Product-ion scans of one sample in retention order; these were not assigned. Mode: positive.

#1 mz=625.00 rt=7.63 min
91.0544 [46], 112.1123 [38], 119.0851 [21], 121.1008 [22], 123.0806 [27], 135.0809 [37], 145.1007 [30], 282.2223 [22], 286.2533 [32], 288.2688 [34], 298.2530 [45], 300.2686 [100], 301.2720 [21], 312.2684 [58], 314.2839 [34], 321.2032 [24], 335.2173 [24], 351.2056 [54], 363.2152 [23], 375.2164 [29], 377.2288 [30], 389.2301 [22], 391.2439 [28], 405.2246 [23], 407.2404 [32], 419.2436 [25], 421.2546 [23], 421.3463 [22], 433.2557 [22], 435.2734 [21], 439.3568 [60], 447.2675 [22], 463.2674 [23], 479.2974 [35], 597.3751 [24], 611.3040 [51]

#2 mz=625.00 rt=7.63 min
91.0544 [46], 112.1125 [30], 119.0855 [21], 121.1014 [22], 123.0803 [26], 124.0768 [21], 135.0812 [46], 145.1005 [22], 207.0665 [21], 286.2535 [31], 288.2683 [32], 298.2534 [41], 300.2690 [98], 312.2688 [51], 314.2841 [34], 321.2043 [22], 335.2183 [26], 351.2058 [54], 363.2155 [22], 375.2156 [26], 377.2291 [29], 389.2307 [20], 391.2439 [26], 407.2393 [24], 419.2429 [24], 421.2538 [20], 421.3459 [27], 433.2555 [21], 435.2350 [23], 439.3566 [81], 440.3604 [24], 463.2687 [27], 479.2965 [26], 597.3753 [28], 611.3038 [100], 612.3083 [33]

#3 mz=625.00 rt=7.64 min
91.0547 [27], 107.0859 [14], 109.1016 [14], 112.1124 [24], 119.0863 [15], 121.1014 [14], 123.0811 [18], 124.0768 [25], 135.0807 [48], 266.1909 [19], 286.2532 [21], 288.2688 [23], 298.2533 [26], 300.2688 [65], 312.2687 [34], 314.2841 [20], 322.1778 [25], 335.2172 [18], 351.2067 [32], 363.2140 [15], 375.2137 [15], 377.2300 [18], 389.2299 [14], 391.2458 [18], 407.2393 [16], 419.2423 [16], 421.3455 [17], 433.2543 [14], 435.2385 [41], 439.3567 [57], 440.3613 [16], 463.2688 [19], 479.2949 [14], 597.3743 [19], 611.3035 [100], 612.3071 [30]

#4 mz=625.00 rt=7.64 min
91.0547 [23], 107.0858 [13], 112.1124 [24], 119.0857 [13], 121.1010 [13], 123.0805 [15], 124.0765 [29], 135.0804 [50], 207.0659 [14], 266.1907 [23], 286.2534 [18], 288.2683 [23], 298.2523 [23], 300.2691 [65], 302.2838 [16], 312.2687 [32], 314.2849 [14], 321.2036 [14], 322.1786 [33], 335.2171 [17], 351.2073 [24], 375.2138 [13], 377.2301 [17], 389.2281 [14], 391.2434 [16], 407.2420 [18], 419.2414 [16], 421.2550 [14], 421.3458 [13], 433.2561 [14], 435.2392 [56], 439.3563 [37], 463.2667 [15], 597.3734 [14], 611.3036 [100], 612.3076 [31]

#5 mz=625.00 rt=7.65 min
91.0545 [23], 107.0494 [16], 112.1121 [26], 119.0860 [17], 123.0805 [20], 124.0765 [40], 135.0806 [61], 149.0244 [18], 207.0652 [20], 266.1902 [32], 286.2534 [23], 288.2685 [27], 298.2526 [29], 300.2690 [90], 301.2714 [18], 302.2842 [22], 312.2691 [44], 319.1879 [17], 322.1783 [40], 335.2192 [19], 351.2078 [18], 375.2150 [18], 377.2290 [26], 389.2285 [16], 391.2446 [19], 407.2419 [20], 419.2419 [19], 433.2527 [18], 435.2392 [85], 436.2399 [18], 439.3564 [30], 463.2654 [25], 475.2818 [16], 493.2423 [17], 611.3033 [100], 612.3075 [31]

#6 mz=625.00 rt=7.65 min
91.0543 [18], 112.1123 [29], 121.1019 [18], 123.0807 [21], 124.0765 [30], 135.0807 [53], 149.0236 [19], 207.0664 [24], 266.1906 [33], 268.2056 [17], 286.2534 [21], 288.2683 [27], 298.2531 [30], 300.2687 [100], 301.2725 [19], 302.2844 [24], 305.1736 [17], 312.2688 [45], 319.1880 [18], 322.1793 [32], 335.2179 [23], 375.2128 [19], 377.2284 [25], 391.2440 [18], 405.2279 [20], 407.2404 [20], 419.2427 [21], 421.2532 [17], 433.2559 [22], 435.2378 [79], 463.2673 [27], 477.2822 [16], 493.2435 [24], 521.3083 [16], 611.3032 [71], 612.3065 [21]

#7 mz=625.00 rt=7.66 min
91.0544 [17], 107.0860 [16], 112.1125 [28], 121.1010 [17], 123.0809 [21], 124.0769 [18], 135.0806 [38], 149.0236 [18], 207.0657 [22], 266.1903 [28], 268.2059 [19], 282.2221 [16], 286.2534 [21], 288.2685 [25], 298.2538 [32], 300.2684 [100], 301.2720 [20], 302.2833 [19], 305.1734 [20], 312.2689 [42], 314.2842 [17], 319.1886 [20], 322.1786 [19], 335.2189 [26], 377.2297 [26], 391.2457 [21], 405.2257 [19], 407.2401 [23], 419.2415 [17], 433.2544 [21], 435.2403 [59], 463.2653 [25], 479.2952 [20], 493.2425 [26], 536.3200 [18], 611.3041 [36]

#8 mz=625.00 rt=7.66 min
112.1123 [28], 123.0811 [21], 135.0813 [27], 149.0239 [20], 207.0661 [27], 229.0496 [20], 266.1909 [23], 268.2059 [21], 282.2214 [16], 286.2528 [20], 288.2693 [28], 298.2529 [28], 300.2689 [100], 301.2730 [20], 302.2834 [17], 305.1723 [23], 312.2692 [41], 314.2849 [22], 319.1888 [28], 333.2033 [18], 335.2191 [26], 375.2161 [18], 377.2300 [23], 389.2292 [18], 391.2452 [19], 405.2263 [20], 407.2398 [22], 419.2419 [18], 435.2365 [30], 463.2694 [27], 465.2826 [16], 475.2769 [18], 479.2972 [24], 493.2436 [19], 536.3195 [25], 611.3049 [20]

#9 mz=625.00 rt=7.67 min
112.1120 [29], 121.1012 [17], 123.0810 [21], 133.0970 [21], 135.0810 [24], 149.0242 [21], 207.0656 [25], 229.0484 [19], 266.1909 [19], 268.2058 [23], 286.2536 [22], 288.2694 [34], 298.2533 [29], 300.2690 [100], 301.2721 [20], 305.1735 [25], 312.2683 [45], 314.2843 [33], 319.1888 [29], 333.2031 [19], 335.2195 [26], 375.2153 [20], 377.2285 [22], 387.2222 [18], 391.2432 [22], 405.2237 [19], 407.2424 [25], 419.2419 [18], 433.2543 [19], 435.2357 [23], 449.2210 [24], 463.2678 [24], 475.2774 [19], 479.2982 [27], 521.3071 [19], 536.3196 [26]

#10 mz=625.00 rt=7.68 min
91.0545 [20], 107.0855 [20], 112.1124 [35], 123.0812 [24], 135.0808 [22], 149.0234 [23], 207.0655 [30], 229.0488 [21], 268.2055 [26], 282.2220 [19], 286.2531 [24], 288.2680 [34], 298.2533 [32], 300.2689 [100], 301.2722 [19], 305.1720 [24], 312.2688 [48], 314.2841 [46], 319.1883 [31], 333.2041 [26], 335.2184 [27], 375.2152 [25], 377.2284 [25], 387.2256 [25], 389.2303 [20], 391.2446 [21], 405.2250 [24], 407.2414 [23], 421.2530 [19], 433.2542 [20], 435.2366 [23], 449.2180 [20], 463.2664 [27], 479.2963 [25], 521.3076 [21], 536.3197 [22]

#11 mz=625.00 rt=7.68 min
91.0546 [21], 112.1126 [34], 119.0861 [20], 121.1015 [22], 123.0803 [24], 135.0807 [22], 149.0240 [21], 207.0659 [27], 229.0498 [21], 268.2057 [25], 286.2531 [23], 288.2684 [37], 298.2531 [33], 300.2687 [100], 301.2725 [20], 312.2694 [51], 314.2838 [45], 319.1883 [29], 333.2032 [24], 335.2182 [27], 375.2167 [28], 377.2297 [28], 387.2283 [28], 389.2313 [23], 391.2439 [24], 405.2274 [23], 407.2402 [21], 419.2425 [22], 421.2547 [19], 433.2554 [23], 435.2382 [32], 462.2781 [20], 463.2685 [24], 465.1159 [24], 475.2799 [26], 521.3090 [20]

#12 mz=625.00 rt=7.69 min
105.0338 [24], 112.1124 [38], 123.0809 [28], 133.0970 [25], 135.0809 [22], 149.0238 [22], 207.0660 [29], 268.2066 [26], 286.2530 [23], 288.2688 [38], 298.2534 [35], 300.2686 [100], 312.2681 [50], 314.2839 [40], 319.1889 [31], 329.1363 [24], 333.2034 [23], 335.2191 [26], 375.2180 [31], 377.2298 [29], 387.2292 [31], 389.2310 [21], 391.2442 [24], 399.2001 [33], 405.2245 [21], 407.2428 [23], 423.2379 [23], 433.2562 [22], 435.2386 [63], 437.2374 [21], 463.2678 [23], 465.1169 [27], 475.2754 [23], 521.3071 [23], 523.3252 [26], 577.3500 [21]

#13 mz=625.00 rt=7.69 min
91.0544 [15], 105.0338 [22], 112.1122 [20], 123.0810 [16], 133.0975 [13], 135.0809 [13], 207.0658 [15], 268.2061 [18], 286.2535 [14], 288.2686 [21], 298.2532 [18], 300.2686 [63], 312.2688 [29], 314.2838 [17], 319.1883 [18], 329.1364 [43], 333.2026 [15], 335.2187 [15], 372.2430 [14], 375.2179 [17], 377.2299 [17], 389.2292 [13], 395.2431 [16], 399.1991 [30], 405.2263 [13], 419.2401 [14], 423.2353 [15], 433.2566 [16], 435.2373 [100], 436.2411 [23], 437.2328 [20], 463.2686 [15], 465.1161 [13], 475.2785 [13], 517.1466 [13], 523.3210 [15]

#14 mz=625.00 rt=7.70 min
91.0542 [8], 105.0335 [19], 112.1124 [12], 115.0545 [8], 121.1015 [7], 123.0808 [9], 135.0819 [8], 207.0653 [7], 268.2070 [9], 277.1793 [7], 286.2531 [7], 288.2691 [12], 298.2535 [11], 300.2687 [33], 312.2686 [17], 314.2857 [7], 319.1873 [8], 329.1366 [54], 330.1405 [9], 372.2435 [12], 375.2148 [9], 377.2307 [8], 395.2433 [16], 399.1996 [22], 405.2253 [7], 419.2450 [7], 423.2363 [8], 433.2552 [8], 435.2363 [100], 436.2407 [24], 437.2336 [12], 463.2665 [8], 475.2786 [8], 517.1479 [9], 523.3214 [8], 577.3543 [7]

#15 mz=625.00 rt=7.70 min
77.0388 [7], 91.0545 [7], 105.0338 [21], 112.1121 [8], 115.0545 [8], 119.0864 [6], 123.0811 [7], 128.0628 [7], 135.0804 [6], 207.0656 [6], 209.1187 [6], 268.2053 [5], 277.1795 [7], 288.2692 [7], 298.2530 [8], 300.2689 [25], 312.2686 [12], 314.2849 [6], 319.1889 [6], 329.1363 [66], 330.1402 [12], 342.1674 [7], 372.2426 [9], 375.2158 [6], 377.2287 [5], 389.2306 [5], 395.2433 [16], 399.1999 [17], 423.2375 [6], 433.2542 [6], 435.2357 [100], 436.2392 [23], 437.2332 [8], 463.2700 [6], 517.1472 [7], 577.3513 [6]

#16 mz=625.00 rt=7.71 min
77.0390 [8], 91.0545 [7], 105.0337 [24], 112.1125 [8], 115.0546 [9], 123.0811 [5], 128.0627 [8], 135.0811 [5], 141.0700 [8], 154.0770 [6], 169.1005 [5], 207.0652 [6], 209.1175 [6], 277.1797 [7], 286.2531 [5], 288.2690 [8], 298.2530 [7], 300.2690 [24], 302.2835 [6], 312.2689 [12], 314.2846 [9], 319.1889 [5], 329.1363 [89], 330.1398 [16], 342.1683 [10], 372.2438 [7], 375.2146 [5], 377.2295 [5], 395.2428 [16], 399.1995 [13], 423.2359 [6], 433.2570 [5], 435.2356 [100], 436.2396 [23], 437.2388 [8], 577.3526 [6]

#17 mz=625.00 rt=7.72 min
77.0389 [9], 91.0544 [7], 105.0339 [26], 112.1119 [7], 115.0548 [8], 123.0805 [5], 128.0624 [9], 135.0813 [5], 141.0700 [8], 152.0624 [5], 153.0698 [6], 154.0774 [7], 169.1012 [6], 207.0654 [5], 209.1175 [5], 268.2068 [5], 277.1794 [6], 286.2534 [5], 288.2685 [7], 298.2530 [6], 300.2686 [23], 302.2844 [9], 312.2681 [11], 314.2835 [10], 329.1360 [100], 330.1393 [17], 342.1676 [11], 395.2432 [13], 399.1994 [9], 423.2360 [6], 435.2356 [79], 436.2403 [18], 437.2373 [6], 463.2680 [5], 577.3522 [6], 623.3083 [6]

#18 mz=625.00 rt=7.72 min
77.0390 [9], 91.0544 [7], 105.0339 [26], 112.1125 [7], 115.0548 [8], 123.0807 [6], 128.0629 [9], 129.0697 [6], 135.0810 [5], 141.0700 [9], 152.0627 [6], 153.0696 [7], 154.0776 [7], 169.1011 [7], 207.0663 [5], 286.2539 [5], 288.2692 [8], 298.2533 [6], 300.2692 [24], 302.2845 [11], 312.2688 [13], 314.2841 [14], 323.1473 [7], 329.1364 [100], 330.1400 [18], 342.1682 [9], 389.2294 [5], 395.2428 [9], 398.2409 [5], 399.1992 [8], 423.2373 [6], 433.2559 [5], 435.2368 [52], 436.2404 [12], 577.3506 [7], 623.3068 [6]

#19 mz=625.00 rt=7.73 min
77.0387 [10], 91.0544 [9], 105.0339 [27], 112.1127 [8], 115.0543 [9], 123.0812 [7], 128.0623 [10], 129.0691 [6], 141.0697 [9], 152.0631 [6], 153.0699 [7], 154.0773 [8], 169.1003 [7], 207.0650 [6], 268.2065 [6], 282.2216 [6], 288.2685 [10], 298.2534 [8], 300.2685 [29], 302.2845 [13], 312.2686 [16], 314.2847 [16], 323.1469 [10], 329.1364 [100], 330.1401 [18], 342.1679 [6], 377.2285 [6], 391.2442 [6], 395.2429 [6], 398.2416 [7], 399.1991 [11], 435.2389 [34], 436.2408 [7], 463.2684 [6], 577.3527 [8], 623.3043 [6]

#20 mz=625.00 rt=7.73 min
77.0390 [12], 91.0545 [11], 105.0339 [29], 112.1122 [12], 115.0546 [10], 123.0812 [9], 128.0624 [12], 135.0813 [9], 141.0704 [12], 153.0693 [9], 154.0771 [8], 169.1014 [8], 207.0661 [9], 268.2061 [10], 282.2218 [9], 286.2533 [8], 288.2691 [14], 298.2525 [11], 300.2688 [40], 301.2724 [8], 302.2834 [13], 312.2687 [22], 314.2842 [18], 323.1474 [13], 329.1364 [100], 330.1396 [17], 377.2288 [8], 389.2307 [8], 391.2446 [9], 398.2417 [9], 399.1997 [23], 407.2408 [8], 421.2560 [8], 433.2545 [9], 435.2452 [27], 577.3514 [11]

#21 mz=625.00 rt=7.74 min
77.0388 [13], 91.0549 [16], 105.0338 [29], 112.1124 [19], 115.0548 [13], 123.0808 [14], 128.0629 [15], 135.0811 [12], 141.0702 [13], 207.0670 [15], 265.1086 [12], 268.2055 [15], 282.2219 [14], 288.2693 [19], 298.2528 [16], 300.2689 [64], 301.2718 [12], 302.2846 [16], 312.2688 [35], 314.2837 [23], 323.1469 [16], 329.1362 [100], 330.1398 [16], 377.2302 [14], 389.2302 [14], 391.2446 [13], 399.1998 [46], 433.2546 [14], 435.2594 [40], 441.2256 [15], 463.2685 [15], 479.2954 [12], 503.2825 [12], 523.3224 [14], 536.3191 [13], 577.3506 [20]

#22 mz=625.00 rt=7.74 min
91.0545 [24], 105.0337 [28], 112.1124 [33], 115.0544 [21], 119.0861 [20], 123.0805 [23], 135.0806 [22], 152.1073 [22], 207.0657 [23], 265.1078 [20], 268.2060 [25], 282.2214 [21], 288.2692 [31], 298.2532 [27], 300.2691 [100], 301.2724 [22], 312.2686 [63], 314.2838 [32], 329.1367 [90], 335.2195 [20], 377.2308 [25], 389.2296 [21], 391.2454 [23], 399.1993 [88], 405.2249 [21], 419.2403 [22], 433.2549 [23], 435.2621 [73], 441.2238 [34], 463.2684 [24], 479.2966 [20], 503.2838 [25], 523.3219 [23], 536.3191 [47], 569.2004 [22], 577.3529 [33]

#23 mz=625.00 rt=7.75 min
91.0544 [23], 112.1124 [31], 123.0809 [26], 135.0805 [23], 152.1070 [34], 207.0660 [26], 252.1955 [24], 265.1080 [21], 268.2061 [25], 282.2218 [22], 288.2690 [34], 298.2534 [28], 300.2690 [100], 301.2724 [22], 302.2844 [21], 312.2690 [75], 314.2840 [28], 329.1378 [43], 377.2293 [28], 389.2299 [24], 391.2436 [26], 399.1996 [78], 405.2253 [23], 419.2402 [23], 421.2557 [22], 433.2568 [27], 435.2633 [80], 441.2242 [41], 463.2679 [23], 479.2983 [21], 496.3266 [25], 523.3224 [23], 536.3185 [68], 537.3212 [27], 569.2008 [35], 577.3538 [38]

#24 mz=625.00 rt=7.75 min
91.0543 [22], 112.1124 [32], 123.0810 [25], 135.0810 [23], 152.1073 [34], 207.0661 [24], 252.1958 [22], 268.2062 [26], 282.2218 [23], 286.2540 [21], 288.2693 [31], 298.2521 [26], 300.2690 [100], 302.2847 [25], 312.2689 [72], 314.2833 [27], 333.2040 [22], 335.2187 [24], 377.2299 [28], 389.2313 [27], 391.2432 [29], 399.1997 [61], 403.2369 [23], 405.2238 [24], 419.2415 [30], 433.2547 [28], 435.2632 [73], 441.2252 [34], 463.2670 [23], 496.3258 [23], 503.2862 [27], 521.3093 [21], 536.3192 [71], 537.3204 [32], 569.2005 [36], 577.3524 [38]

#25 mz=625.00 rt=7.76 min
91.0541 [23], 112.1125 [33], 119.0854 [24], 123.0805 [28], 135.0805 [26], 152.1075 [26], 207.0653 [22], 219.1748 [26], 268.2059 [25], 282.2219 [22], 286.2542 [22], 288.2690 [31], 298.2531 [28], 300.2686 [100], 302.2894 [36], 312.2690 [73], 314.2845 [30], 324.2145 [27], 333.2039 [26], 335.2198 [27], 377.2302 [29], 389.2289 [28], 391.2445 [32], 399.1992 [45], 407.2393 [22], 419.2418 [27], 431.2505 [23], 433.2558 [30], 435.2643 [61], 441.2273 [22], 449.2557 [23], 463.2664 [23], 536.3193 [57], 537.3221 [25], 569.1996 [33], 577.3544 [38]

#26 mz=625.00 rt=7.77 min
91.0545 [23], 112.1125 [29], 121.1011 [21], 123.0807 [26], 135.0804 [25], 207.0657 [24], 219.1747 [33], 268.2061 [23], 288.2692 [29], 298.2535 [26], 300.2693 [100], 302.2953 [54], 312.2691 [66], 314.2849 [31], 319.1882 [22], 324.2151 [30], 333.2034 [27], 335.2199 [25], 375.2152 [23], 377.2296 [26], 389.2296 [26], 391.2447 [33], 399.1997 [27], 405.2249 [25], 407.2410 [23], 419.2422 [28], 421.2571 [22], 431.2504 [29], 433.2550 [25], 435.2659 [45], 463.2660 [25], 479.2960 [22], 503.2814 [23], 536.3182 [32], 569.1997 [29], 577.3519 [40]

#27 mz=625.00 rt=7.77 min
91.0544 [25], 112.1125 [34], 119.0860 [21], 123.0809 [26], 133.1009 [21], 135.0809 [26], 207.0666 [22], 219.1750 [37], 268.2057 [21], 288.2695 [31], 298.2538 [27], 300.2694 [100], 302.2997 [64], 312.2686 [71], 314.2850 [31], 319.1882 [22], 324.2152 [27], 333.2032 [25], 335.2195 [28], 375.2144 [23], 377.2307 [29], 380.1483 [22], 389.2313 [30], 391.2440 [34], 399.2008 [22], 412.1743 [27], 419.2407 [22], 431.2568 [40], 433.2561 [27], 435.2701 [36], 463.2670 [25], 467.2650 [27], 503.2875 [26], 536.3201 [21], 569.2003 [25], 577.3539 [39]

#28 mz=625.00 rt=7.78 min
91.0545 [23], 112.1125 [30], 119.0860 [22], 123.0811 [26], 135.0810 [27], 207.0665 [21], 219.1750 [23], 268.2059 [22], 288.2691 [29], 298.2536 [27], 300.2689 [100], 302.3030 [50], 312.2691 [61], 314.2847 [33], 319.1894 [21], 324.2148 [21], 333.2038 [24], 335.2201 [36], 375.2142 [24], 377.2316 [25], 380.1482 [29], 389.2301 [28], 391.2446 [32], 405.2273 [27], 407.2416 [21], 412.1736 [36], 419.2424 [26], 421.2558 [23], 431.2554 [39], 433.2555 [25], 435.2704 [28], 463.2669 [22], 465.2814 [21], 467.2622 [32], 477.2834 [21], 577.3528 [40]

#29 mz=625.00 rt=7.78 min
91.0545 [24], 112.1128 [31], 119.0856 [20], 121.1012 [21], 123.0807 [25], 135.0806 [25], 194.1548 [32], 207.0662 [21], 268.2064 [22], 288.2686 [28], 298.2537 [28], 300.2689 [100], 301.2721 [21], 302.3020 [41], 312.2683 [62], 314.2832 [31], 333.2046 [26], 335.2200 [38], 375.2156 [26], 377.2290 [30], 380.1472 [29], 389.2305 [27], 391.2454 [33], 405.2257 [26], 412.1731 [33], 419.2437 [20], 423.1996 [29], 431.2548 [31], 433.2550 [27], 435.2716 [25], 463.2674 [25], 467.2627 [36], 477.2806 [22], 503.2818 [21], 577.3536 [43], 617.1855 [22]

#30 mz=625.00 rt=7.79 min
91.0543 [22], 112.1125 [34], 121.1013 [21], 123.0807 [25], 135.0806 [26], 194.1538 [38], 207.0667 [25], 265.1084 [23], 268.2070 [22], 288.2691 [30], 298.2532 [26], 300.2691 [100], 301.2724 [22], 312.2686 [66], 314.2842 [31], 333.2032 [26], 335.2195 [37], 375.2169 [24], 377.2287 [27], 380.1471 [23], 389.2304 [30], 391.2437 [35], 405.2269 [23], 407.2401 [22], 412.1740 [25], 419.2404 [21], 421.2563 [22], 423.2016 [60], 431.2509 [25], 433.2554 [27], 435.2717 [27], 463.2676 [25], 467.2624 [37], 477.2831 [23], 479.2989 [23], 577.3524 [42]

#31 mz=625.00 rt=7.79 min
91.0543 [24], 95.0859 [20], 112.1127 [35], 119.0864 [20], 121.1012 [24], 123.0805 [25], 135.0806 [26], 149.0238 [20], 194.1545 [33], 207.0664 [24], 265.1083 [26], 268.2067 [23], 288.2693 [29], 298.2530 [24], 300.2689 [100], 302.2874 [21], 312.2691 [65], 314.2842 [31], 329.1376 [39], 333.2044 [26], 335.2198 [34], 375.2175 [29], 376.3206 [26], 377.2290 [28], 389.2286 [26], 391.2436 [31], 407.2403 [20], 419.2416 [23], 423.2014 [70], 433.2542 [30], 435.2694 [25], 463.2662 [24], 467.2617 [39], 477.2831 [22], 479.2975 [25], 577.3546 [42]

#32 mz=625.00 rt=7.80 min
91.0548 [26], 107.0862 [22], 112.1126 [32], 119.0859 [23], 121.1016 [23], 123.0811 [27], 135.0808 [23], 149.0242 [24], 151.1128 [23], 194.1541 [24], 207.0659 [29], 265.1091 [28], 268.2061 [25], 288.2700 [33], 298.2537 [25], 300.2691 [100], 312.2691 [70], 314.2842 [31], 329.1366 [49], 333.2039 [24], 335.2206 [28], 375.2198 [31], 376.3211 [22], 377.2305 [28], 389.2299 [28], 391.2438 [33], 405.2282 [23], 419.2424 [24], 423.2015 [73], 433.2565 [31], 435.2659 [26], 463.2682 [25], 467.2627 [43], 479.2998 [27], 503.2884 [22], 577.3529 [48]

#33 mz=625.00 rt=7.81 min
91.0548 [25], 112.1125 [27], 119.0862 [22], 121.1011 [21], 123.0805 [26], 135.0810 [25], 149.0236 [27], 207.0659 [29], 265.1075 [28], 268.2071 [23], 288.2693 [28], 298.2535 [23], 300.2692 [100], 302.2852 [22], 312.2684 [62], 314.2844 [31], 329.1365 [56], 333.2040 [25], 335.2195 [24], 375.2180 [26], 377.2301 [30], 389.2303 [28], 391.2458 [29], 399.1979 [22], 407.2397 [21], 419.2418 [21], 423.2023 [54], 433.2538 [26], 435.2726 [28], 463.2684 [25], 467.2623 [41], 477.2821 [21], 479.2968 [25], 569.1963 [25], 577.3521 [42], 609.1581 [22]

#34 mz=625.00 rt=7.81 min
91.0547 [26], 112.1127 [30], 119.0863 [23], 121.1018 [24], 123.0809 [25], 135.0810 [27], 149.0238 [28], 207.0658 [32], 265.1086 [33], 288.2690 [29], 298.2537 [26], 300.2688 [100], 302.2857 [28], 312.2693 [68], 314.2844 [37], 329.1367 [49], 331.1882 [23], 333.2040 [27], 335.2194 [26], 375.2165 [24], 377.2301 [32], 389.2314 [29], 391.2457 [27], 393.2598 [23], 405.2254 [25], 419.2425 [24], 423.2033 [37], 433.2563 [30], 435.2711 [26], 463.2682 [25], 466.2206 [26], 467.2610 [40], 563.3724 [25], 569.1984 [28], 577.3531 [48], 609.1585 [27]

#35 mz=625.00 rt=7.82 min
91.0551 [25], 105.0347 [23], 112.1126 [30], 121.1014 [24], 123.0811 [29], 135.0811 [29], 149.0243 [33], 207.0666 [36], 265.1085 [35], 288.2695 [27], 298.2540 [27], 300.2694 [100], 302.2854 [35], 312.2689 [62], 314.2846 [42], 329.1377 [36], 331.1888 [22], 333.2040 [30], 375.2159 [23], 377.2302 [30], 389.2303 [32], 391.2460 [28], 405.2267 [24], 421.2582 [21], 423.2367 [22], 433.2563 [31], 435.2710 [26], 453.1171 [22], 463.2686 [28], 466.2239 [27], 467.2609 [29], 477.2828 [21], 563.3741 [27], 569.1983 [30], 577.3546 [51], 609.1589 [26]

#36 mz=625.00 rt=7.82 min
91.0547 [27], 105.0339 [28], 112.1126 [33], 121.1018 [23], 123.0808 [31], 135.0810 [37], 149.0228 [34], 207.0656 [37], 265.1078 [38], 288.2691 [26], 298.2534 [24], 300.2690 [100], 302.2849 [43], 312.2686 [66], 314.2843 [59], 331.1878 [24], 333.2036 [29], 367.2097 [28], 375.2155 [28], 377.2305 [31], 389.2290 [32], 391.2426 [35], 405.2245 [28], 419.2405 [23], 421.2562 [23], 423.2354 [26], 433.2557 [29], 435.2708 [28], 463.2643 [25], 466.2213 [23], 489.2883 [25], 517.1479 [28], 563.3737 [32], 569.1979 [29], 577.3542 [49], 609.1586 [23]

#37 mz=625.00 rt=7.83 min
91.0544 [26], 105.0338 [38], 112.1125 [30], 119.0863 [24], 123.0808 [30], 133.0988 [24], 135.0809 [41], 149.0239 [31], 207.0663 [39], 265.1080 [37], 288.2694 [27], 298.2534 [26], 300.2692 [100], 302.2843 [53], 312.2693 [71], 314.2843 [77], 331.1888 [27], 333.2032 [32], 367.2079 [42], 375.2147 [28], 377.2295 [33], 389.2313 [31], 391.2411 [38], 405.2261 [30], 419.2420 [27], 421.2574 [26], 423.2383 [26], 433.2560 [32], 435.2337 [28], 463.2686 [32], 477.2840 [26], 493.3154 [32], 517.1475 [48], 563.3744 [35], 577.3522 [54], 609.1594 [25]

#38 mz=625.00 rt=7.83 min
91.0548 [28], 105.0342 [42], 112.1123 [34], 121.1010 [24], 123.0805 [31], 135.0808 [41], 149.0237 [34], 207.0661 [41], 265.1080 [44], 288.2697 [30], 298.2533 [27], 300.2692 [100], 302.2842 [60], 312.2688 [75], 314.2841 [78], 331.1896 [25], 333.2036 [30], 367.2088 [45], 375.2137 [28], 377.2290 [33], 389.2293 [30], 391.2455 [39], 395.1105 [26], 405.2264 [25], 419.2410 [27], 421.2571 [26], 433.2547 [34], 435.2384 [66], 463.2677 [36], 477.2829 [25], 493.3164 [35], 517.1475 [56], 563.3734 [46], 577.3549 [57], 597.3248 [25], 609.1577 [30]

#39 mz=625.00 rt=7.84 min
91.0550 [28], 105.0340 [36], 112.1126 [39], 119.0857 [29], 121.1014 [28], 123.0809 [35], 135.0811 [37], 149.0242 [37], 207.0663 [41], 265.1080 [44], 288.2695 [33], 298.2540 [31], 300.2686 [100], 302.2845 [67], 312.2693 [79], 314.2839 [84], 319.1890 [29], 331.1892 [29], 333.2044 [30], 367.2090 [38], 375.2154 [30], 377.2303 [37], 389.2304 [34], 391.2441 [41], 405.2278 [28], 433.2550 [39], 435.2395 [88], 463.2687 [35], 465.2801 [26], 475.2783 [36], 493.3162 [38], 517.1473 [44], 563.3741 [53], 577.3524 [54], 597.3248 [49], 609.1567 [38]

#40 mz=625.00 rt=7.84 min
91.0550 [27], 112.1125 [34], 119.0862 [28], 121.1015 [29], 123.0814 [36], 135.0804 [30], 149.0239 [36], 207.0656 [41], 265.1075 [41], 268.2068 [25], 288.2691 [36], 298.2536 [26], 300.2691 [100], 302.2849 [58], 312.2688 [78], 314.2847 [76], 319.1895 [30], 333.2040 [37], 375.2162 [26], 377.2300 [32], 389.2297 [34], 391.2443 [33], 405.2256 [27], 433.2542 [31], 435.2396 [86], 463.2684 [32], 475.2814 [37], 477.2835 [26], 493.3138 [27], 511.2846 [26], 517.1476 [25], 563.3749 [60], 569.1956 [30], 577.3541 [48], 597.3251 [62], 609.1594 [46]

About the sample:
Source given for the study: cover crops
Preparation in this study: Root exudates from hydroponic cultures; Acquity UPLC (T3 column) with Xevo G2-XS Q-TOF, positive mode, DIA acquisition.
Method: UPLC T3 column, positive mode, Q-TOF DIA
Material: root exudate
Setting: hydroponic
Project: CoverCrop RootExudates LCMS/MS DIA
Keywords: cover crops, root exudates
